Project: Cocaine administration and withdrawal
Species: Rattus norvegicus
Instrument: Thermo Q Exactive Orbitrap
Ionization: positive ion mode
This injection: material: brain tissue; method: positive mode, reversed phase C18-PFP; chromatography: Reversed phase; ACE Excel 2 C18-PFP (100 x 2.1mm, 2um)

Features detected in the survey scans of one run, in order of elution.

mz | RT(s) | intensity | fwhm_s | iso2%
603.9 | 37 | 5.0e4 | 4 | -
155.0 | 37 | 4.3e4 | 5 | -
655.7 | 37 | 4.1e4 | 3 | -
573.9 | 37 | 3.8e4 | 3 | -
807.8 | 37 | 3.6e4 | 5 | -
383.9 | 37 | 3.4e4 | 2 | -
451.8 | 37 | 3.3e4 | 3 | -
510.1 | 37 | 3.2e4 | 3 | -
566.7 | 37 | 3.0e4 | 3 | -
200.2 | 37 | 2.6e4 | 3 | -
630.5 | 38 | 1.1e5 | 3 | -
698.7 | 38 | 8.9e4 | 3 | -
442.7 | 38 | 7.9e4 | 2 | -
462.8 | 38 | 7.6e4 | 3 | -
587.7 | 38 | 7.4e4 | 2 | -
526.6 | 38 | 7.1e4 | 2 | -
730.5 | 38 | 7.1e4 | 4 | -
109.1 | 38 | 6.8e4 | 3 | -
782.5 | 38 | 6.8e4 | 3 | -
648.7 | 38 | 6.7e4 | 4 | -
614.7 | 38 | 6.4e4 | 3 | -
344.9 | 38 | 6.2e4 | 2 | -
619.8 | 38 | 6.1e4 | 3 | -
530.6 | 38 | 6.0e4 | 4 | -
496.7 | 38 | 5.8e4 | 2 | -
209.1 | 38 | 5.8e4 | 4 | -
428.8 | 38 | 5.8e4 | 2 | -
610.7 | 38 | 5.4e4 | 4 | -
639.4 | 38 | 5.3e4 | 3 | -
632.7 | 38 | 5.1e4 | 3 | -
679.7 | 38 | 5.0e4 | 4 | -
916.3 | 38 | 5.0e4 | 3 | -
564.7 | 38 | 5.0e4 | 4 | -
536.4 | 38 | 4.9e4 | 3 | -
544.9 | 38 | 4.4e4 | 7 | -
784.7 | 38 | 4.1e4 | 3 | -
772.7 | 38 | 4.0e4 | 2 | -
801.6 | 38 | 3.8e4 | 3 | -
548.8 | 38 | 3.8e4 | 5 | -
961.4 | 38 | 3.7e4 | 3 | -
901.3 | 38 | 3.6e4 | 4 | -
227.2 | 38 | 3.6e4 | 5 | -
700.7 | 38 | 3.5e4 | 4 | -
907.3 | 38 | 3.5e4 | 2 | -
882.5 | 38 | 3.4e4 | 2 | -
551.7 | 38 | 3.0e4 | 7 | -
572.9 | 38 | 2.9e4 | 5 | -
711.8 | 38 | 7.5e4 | 3 | -
232.1 | 38 | 7.2e4 | 3 | -
623.7 | 38 | 7.2e4 | 2 | -
985.9 | 38 | 7.0e4 | 3 | -
542.6 | 38 | 7.0e4 | 3 | -
817.0 | 38 | 6.6e4 | 3 | -
897.8 | 38 | 6.3e4 | 4 | -
848.6 | 38 | 6.3e4 | 3 | -
793.6 | 38 | 6.2e4 | 3 | -
748.7 | 38 | 6.1e4 | 3 | -
994.4 | 38 | 6.1e4 | 3 | -
968.5 | 38 | 6.0e4 | 3 | -
830.7 | 38 | 6.0e4 | 3 | -
450.0 | 38 | 6.0e4 | 4 | -
595.8 | 38 | 5.8e4 | 2 | -
999.6 | 38 | 5.8e4 | 3 | -
642.4 | 38 | 5.8e4 | 3 | -
732.4 | 38 | 5.5e4 | 4 | -
611.8 | 38 | 5.4e4 | 2 | -
98.3 | 38 | 5.2e4 | 4 | -
602.1 | 38 | 5.2e4 | 2 | -
671.4 | 38 | 5.2e4 | 4 | -
831.8 | 38 | 5.2e4 | 4 | -
863.7 | 38 | 5.1e4 | 3 | -
835.4 | 38 | 5.1e4 | 4 | -
612.8 | 38 | 5.1e4 | 4 | -
899.3 | 38 | 5.0e4 | 3 | -
640.2 | 38 | 5.0e4 | 2 | -
681.8 | 38 | 5.0e4 | 4 | -
898.4 | 38 | 5.0e4 | 3 | -
893.5 | 38 | 4.9e4 | 3 | -
616.6 | 38 | 4.8e4 | 2 | -
927.9 | 38 | 4.8e4 | 2 | -
883.4 | 38 | 4.8e4 | 2 | -
685.0 | 38 | 4.7e4 | 3 | -
634.9 | 38 | 4.7e4 | 3 | -
798.1 | 38 | 4.7e4 | 3 | -
554.8 | 38 | 4.7e4 | 2 | -
609.0 | 38 | 4.5e4 | 3 | -
683.9 | 38 | 4.4e4 | 4 | -
678.0 | 38 | 4.4e4 | 4 | -
516.1 | 38 | 4.4e4 | 3 | -
584.2 | 38 | 4.3e4 | 4 | -
902.1 | 38 | 4.3e4 | 3 | -
448.2 | 38 | 4.3e4 | 2 | -
284.1 | 38 | 4.3e4 | 2 | -
841.6 | 38 | 4.2e4 | 3 | -
769.3 | 38 | 4.2e4 | 4 | -
705.2 | 38 | 4.2e4 | 4 | -
874.8 | 38 | 4.1e4 | 3 | -
528.8 | 38 | 4.1e4 | 4 | -
936.4 | 38 | 4.1e4 | 2 | -
583.0 | 38 | 4.0e4 | 3 | -
